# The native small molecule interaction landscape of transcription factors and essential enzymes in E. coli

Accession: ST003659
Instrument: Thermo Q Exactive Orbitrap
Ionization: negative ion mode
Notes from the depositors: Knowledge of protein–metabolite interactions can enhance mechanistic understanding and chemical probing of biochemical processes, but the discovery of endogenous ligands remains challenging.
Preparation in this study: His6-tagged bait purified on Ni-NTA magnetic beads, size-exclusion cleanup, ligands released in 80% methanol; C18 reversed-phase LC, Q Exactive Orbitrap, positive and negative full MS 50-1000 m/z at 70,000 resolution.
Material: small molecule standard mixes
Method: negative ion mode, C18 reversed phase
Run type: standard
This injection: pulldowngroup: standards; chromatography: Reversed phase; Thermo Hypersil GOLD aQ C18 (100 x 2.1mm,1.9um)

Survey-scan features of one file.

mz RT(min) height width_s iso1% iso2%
431.879 3.78 3.3e4 11 - -
580.791 3.79 8.5e4 73 - -
564.795 3.79 7.6e4 23 - -
277.061 3.79 7.3e4 8 - -
620.134 3.79 7.1e4 25 - -
248.144 3.79 6.3e4 18 - -
347.928 3.79 5.9e4 60 - -
427.110 3.79 5.5e4 7 - -
307.097 3.79 5.4e4 11 - -
466.810 3.79 5.2e4 64 - -
311.056 3.79 4.4e4 12 - -
284.925 3.79 3.1e4 146 - -
405.097 3.81 8.1e4 8 - -
338.903 3.81 5.2e4 91 - -
412.850 3.81 4.5e4 115 - -
422.892 3.81 3.6e4 12 - -
306.077 3.83 1.1e5 4 - -
215.128 3.83 9.1e4 12 - -
427.223 3.83 7.2e4 5 - -
253.144 3.83 4.6e4 6 - -
273.134 3.83 3.8e4 26 - -
321.174 3.84 9.7e4 9 - -
648.129 3.84 7.0e4 30 - -
236.940 3.84 6.9e4 123 - -
201.149 3.84 6.0e4 23 - -
494.841 3.84 5.0e4 33 - -
466.845 3.84 4.8e4 42 - -
371.207 3.84 4.0e4 25 - -
478.863 3.84 4.0e4 13 - -
267.160 3.84 3.6e4 14 - -
346.033 3.86 1.1e5 5 - -
506.806 3.86 6.6e4 100 - -
382.894 3.86 5.6e4 66 - -
510.800 3.86 4.7e4 60 - -
395.877 3.86 4.3e4 72 - -
246.998 3.87 6.0e4 77 - -
647.242 3.87 4.8e4 12 - -
364.938 3.87 3.9e4 22 - -
504.264 3.89 7.5e4 18 - -
663.220 3.89 5.5e4 11 - -
504.808 3.89 5.4e4 79 - -
506.859 3.89 4.1e4 43 - -
534.264 3.89 3.3e4 10 - -
444.854 3.89 3.2e4 10 - -
562.286 3.91 8.3e4 14 - -
388.883 3.91 8.1e4 149 - -
236.071 3.91 7.2e4 6 - -
271.191 3.91 7.2e4 18 - -
578.830 3.91 6.3e4 68 - -
451.315 3.91 6.1e4 19 - -
548.818 3.91 5.8e4 68 - -
288.917 3.91 5.1e4 66 - -
489.082 3.91 5.1e4 8 - -
348.871 3.91 4.6e4 74 - -
489.270 3.91 4.2e4 15 - -
315.051 3.91 4.2e4 13 - -
201.112 3.91 3.5e4 15 - -
432.836 3.91 3.4e4 14 - -
248.080 3.91 3.1e4 7 - -
279.163 3.92 1.1e5 12 - -
518.279 3.92 9.1e4 12 52 -
634.222 3.92 6.9e4 16 - -
505.266 3.92 4.9e4 37 - -
369.173 3.92 3.4e4 12 - -
332.947 3.94 5.7e4 73 - -
574.812 3.94 3.3e4 9 - -
322.941 3.94 3.2e4 8 - -
441.126 3.96 8.6e4 12 - -
221.081 3.96 6.9e4 6 - -
399.238 3.96 5.1e4 31 - -
427.146 3.96 4.7e4 15 - -
517.283 3.96 4.4e4 11 - -
510.818 3.96 3.4e4 8 - -
353.200 3.97 9.7e4 9 - -
334.946 3.97 8.2e4 60 - -
397.225 3.97 6.4e4 13 - -
526.777 3.97 5.2e4 105 - -
155.070 3.97 2.9e4 8 - -
454.844 3.99 7.4e4 73 - -
415.233 3.99 5.1e4 53 - -
540.828 3.99 4.1e4 15 - -
522.837 3.99 3.0e4 5 - -
466.865 4.00 5.9e4 52 - -
440.865 4.00 5.6e4 26 - -
580.827 4.00 4.3e4 24 - -
177.074 4.00 4.1e4 7 - -
414.098 4.02 1.0e5 5 - -
480.826 4.02 9.4e4 86 - -
329.175 4.02 8.1e4 4 - -
441.251 4.02 5.6e4 6 - -
281.176 4.02 5.4e4 13 - -
243.066 4.02 4.1e4 6 - -
329.233 4.02 4.0e4 5 - -
278.934 4.02 3.5e4 10 - -
224.027 4.04 1.1e5 4 - -
375.028 4.04 5.6e4 10 - -
285.171 4.04 4.5e4 42 - -
269.175 4.05 1.1e5 19 - -
337.184 4.05 8.4e4 12 - -
446.290 4.05 4.3e4 19 - -
196.979 4.05 4.2e4 9 - -
187.133 4.05 3.5e4 16 - -
592.811 4.07 8.4e4 79 - -
328.112 4.07 6.3e4 5 - -
287.186 4.07 6.1e4 11 - -
305.176 4.07 5.9e4 6 - -
357.139 4.07 5.2e4 19 - -
411.853 4.07 3.9e4 12 - -
421.226 4.07 3.6e4 4 - -
445.244 4.07 3.3e4 8 - -
455.142 4.08 1.1e5 12 - -
313.202 4.08 6.2e4 25 - -
367.215 4.08 5.1e4 8 - -
183.011 4.08 5.1e4 130 - -
608.822 4.08 3.6e4 16 - -
296.944 4.10 7.2e4 120 - -
307.192 4.10 5.5e4 17 - -
155.107 4.10 4.6e4 8 - -
357.228 4.10 4.4e4 41 - -
491.108 4.12 1.1e5 4 - -
553.092 4.12 7.2e4 4 - -
562.832 4.12 5.8e4 74 - -
175.075 4.12 5.4e4 5 - -
441.162 4.12 5.3e4 11 - -
333.155 4.12 4.9e4 52 - -
348.883 4.12 4.8e4 54 - -
237.149 4.12 4.6e4 5 - -
484.836 4.12 4.0e4 27 - -
309.170 4.13 1.1e5 8 - -
177.091 4.13 8.8e4 8 - -
229.144 4.13 7.0e4 21 - -
482.840 4.13 4.6e4 37 - -
253.050 4.15 9.0e4 7 - -
411.240 4.15 4.5e4 7 - -
378.863 4.15 4.4e4 89 - -
355.212 4.15 4.1e4 30 - -
403.023 4.17 5.5e4 11 - -
239.165 4.17 4.3e4 20 - -
576.830 4.17 3.5e4 11 - -
494.806 4.18 9.3e4 93 - -
287.222 4.18 6.4e4 13 - -
337.205 4.18 5.3e4 8 - -
308.926 4.18 4.2e4 5 - -
532.838 4.18 4.2e4 23 - -
245.071 4.18 3.9e4 4 - -
432.876 4.18 3.5e4 12 - -
295.155 4.20 5.1e4 6 - -
546.817 4.20 4.2e4 27 - -
291.124 4.21 4.8e4 4 - -
194.981 4.21 3.4e4 17 - -
594.807 4.23 9.2e4 85 - -
249.927 4.23 8.5e4 117 - -
448.853 4.23 6.3e4 67 - -
268.887 4.23 4.5e4 21 - -
224.974 4.23 3.9e4 20 - -
391.197 4.23 3.3e4 8 - -
380.896 4.25 7.2e4 70 55 -
293.139 4.25 6.3e4 7 - -
382.875 4.25 5.9e4 83 - -
610.803 4.25 4.3e4 7 - -
621.805 4.25 3.6e4 6 - -
530.840 4.25 3.5e4 14 - -
469.157 4.26 7.6e4 13 - -
329.160 4.26 3.8e4 17 - -
270.207 4.28 9.7e4 5 - -
297.207 4.28 9.1e4 19 - -
366.897 4.28 6.8e4 115 62 -
586.798 4.28 6.3e4 27 - -
610.782 4.28 5.5e4 54 - -
323.186 4.28 4.5e4 6 - -
433.847 4.28 4.3e4 8 - -
622.747 4.28 4.2e4 10 - -
386.868 4.28 3.8e4 12 - -
229.180 4.29 1.1e5 7 - -
230.984 4.29 1.0e5 90 - -
448.886 4.29 4.8e4 13 - -
589.832 4.29 4.2e4 16 - -
243.123 4.29 3.7e4 7 - -
297.243 4.29 3.3e4 6 - -
286.144 4.31 7.9e4 9 - -
442.841 4.31 5.6e4 14 - -
343.248 4.31 5.4e4 8 - -
273.134 4.31 4.6e4 12 - -
278.933 4.31 4.2e4 8 - -
538.849 4.31 4.1e4 11 - -
396.847 4.31 3.8e4 10 - -
362.940 4.33 1.1e5 76 - -
253.180 4.33 9.5e4 11 - -
447.858 4.33 4.2e4 60 - -
249.149 4.34 8.1e4 5 - -
225.149 4.34 6.7e4 12 - -
247.962 4.34 6.4e4 101 - -
432.889 4.34 4.7e4 32 - -
524.851 4.34 4.1e4 7 - -
360.942 4.34 4.0e4 19 - -
417.210 4.36 9.7e4 11 - -
506.858 4.36 4.6e4 16 - -
466.844 4.36 4.3e4 7 - -
319.097 4.37 1.1e5 5 - -
321.210 4.37 1.0e5 11 - -
